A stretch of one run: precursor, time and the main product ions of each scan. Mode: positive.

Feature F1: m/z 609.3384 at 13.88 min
(177.110 4)
(197.031 4)
(202.134 3)
(215.997 3)
(251.101 4)
(299.151 4)
(344.828 4)
(414.409 3)
(419.181 3)
(460.825 3)
(487.907 4)
(492.842 4)
(493.982 4)
(541.296 3)
(561.559 3)
(562.987 4)
(583.395 4)
(593.323 3)
(606.610 3)
(607.329 4)
(607.502 4)
(609.341 100)

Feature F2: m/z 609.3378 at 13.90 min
(123.041 4)
(210.085 5)
(231.965 2)
(289.884 3)
(351.927 6)
(363.325 3)
(366.936 4)
(382.816 2)
(408.885 4)
(478.665 3)
(480.235 3)
(493.230 3)
(514.920 3)
(543.956 3)
(549.982 2)
(569.982 3)
(605.993 3)
(606.548 4)
(607.304 8)
(607.344 5)
(607.389 4)
(609.341 100)

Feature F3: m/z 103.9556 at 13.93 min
(103.048 100)
(103.132 63)
(103.956 52)

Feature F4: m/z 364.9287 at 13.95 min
(82.946 14)
(91.008 12)
(215.982 8)
(231.975 9)
(249.193 7)
(269.094 14)
(303.102 11)
(305.139 8)
(347.175 11)
(363.226 17)
(364.926 100)

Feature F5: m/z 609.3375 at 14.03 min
(179.102 4)
(195.969 3)
(259.809 7)
(284.953 4)
(297.136 5)
(300.886 3)
(309.325 4)
(316.145 3)
(354.332 3)
(364.931 4)
(401.975 4)
(466.775 5)
(468.869 4)
(565.440 4)
(573.346 4)
(574.291 4)
(587.564 7)
(605.835 4)
(606.913 4)
(607.307 4)
(607.476 4)
(609.339 100)

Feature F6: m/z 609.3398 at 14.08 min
(80.948 4)
(83.023 4)
(147.068 6)
(184.885 4)
(277.887 5)
(284.963 3)
(303.913 3)
(319.837 5)
(329.171 4)
(331.975 4)
(347.981 5)
(386.908 5)
(428.908 3)
(471.318 8)
(474.997 3)
(520.968 3)
(566.755 3)
(567.040 5)
(590.615 4)
(607.504 3)
(607.638 4)
(609.340 100)

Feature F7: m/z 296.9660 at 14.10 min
(124.084 16)
(144.943 22)
(145.921 24)
(146.933 29)
(147.924 15)
(155.928 21)
(168.943 40)
(170.941 27)
(188.950 22)
(254.958 37)
(256.946 15)
(257.944 16)
(273.952 100)
(274.931 19)
(275.949 73)
(276.928 19)
(283.940 23)
(285.938 17)
(287.029 17)
(289.901 16)
(295.283 17)
(296.963 33)

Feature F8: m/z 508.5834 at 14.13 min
(80.955 3)
(163.020 3)
(173.080 4)
(173.992 4)
(203.883 3)
(256.306 12)
(271.319 3)
(282.962 3)
(293.819 3)
(338.945 5)
(342.844 3)
(343.945 3)
(386.910 3)
(388.908 3)
(428.844 4)
(441.187 3)
(470.849 3)
(472.718 3)
(478.239 3)
(505.345 5)
(506.761 3)
(508.582 100)

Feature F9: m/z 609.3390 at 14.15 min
(89.059 4)
(135.007 7)
(149.093 6)
(221.167 6)
(223.964 5)
(251.133 5)
(271.147 5)
(349.144 5)
(364.939 4)
(378.274 8)
(426.862 5)
(449.239 5)
(450.849 4)
(451.205 4)
(541.322 5)
(551.942 5)
(566.164 5)
(578.361 6)
(591.395 5)
(604.145 4)
(606.594 5)
(609.339 100)

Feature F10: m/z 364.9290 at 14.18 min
(123.039 7)
(203.053 7)
(221.115 7)
(265.913 8)
(284.096 7)
(362.961 8)
(364.925 100)

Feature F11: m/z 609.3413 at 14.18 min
(178.989 7)
(237.119 5)
(300.306 5)
(328.340 4)
(364.917 5)
(394.952 4)
(473.143 4)
(518.932 4)
(526.764 7)
(538.490 4)
(548.722 3)
(570.680 5)
(604.947 4)
(606.346 4)
(606.460 3)
(606.503 2)
(609.340 100)

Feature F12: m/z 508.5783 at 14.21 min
(120.979 2)
(166.088 3)
(204.915 3)
(215.996 2)
(223.988 3)
(246.885 4)
(256.299 5)
(257.308 3)
(281.900 2)
(282.342 2)
(359.916 2)
(386.906 2)
(417.212 2)
(466.776 2)
(466.826 2)
(468.771 1)
(468.800 2)
(469.803 2)
(489.270 2)
(503.819 1)
(505.339 2)
(508.583 100)

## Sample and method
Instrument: maXis 4G
Study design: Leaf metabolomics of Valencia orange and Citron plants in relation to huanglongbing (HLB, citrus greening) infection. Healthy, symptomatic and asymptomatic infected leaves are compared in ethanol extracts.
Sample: run type: blank
Title: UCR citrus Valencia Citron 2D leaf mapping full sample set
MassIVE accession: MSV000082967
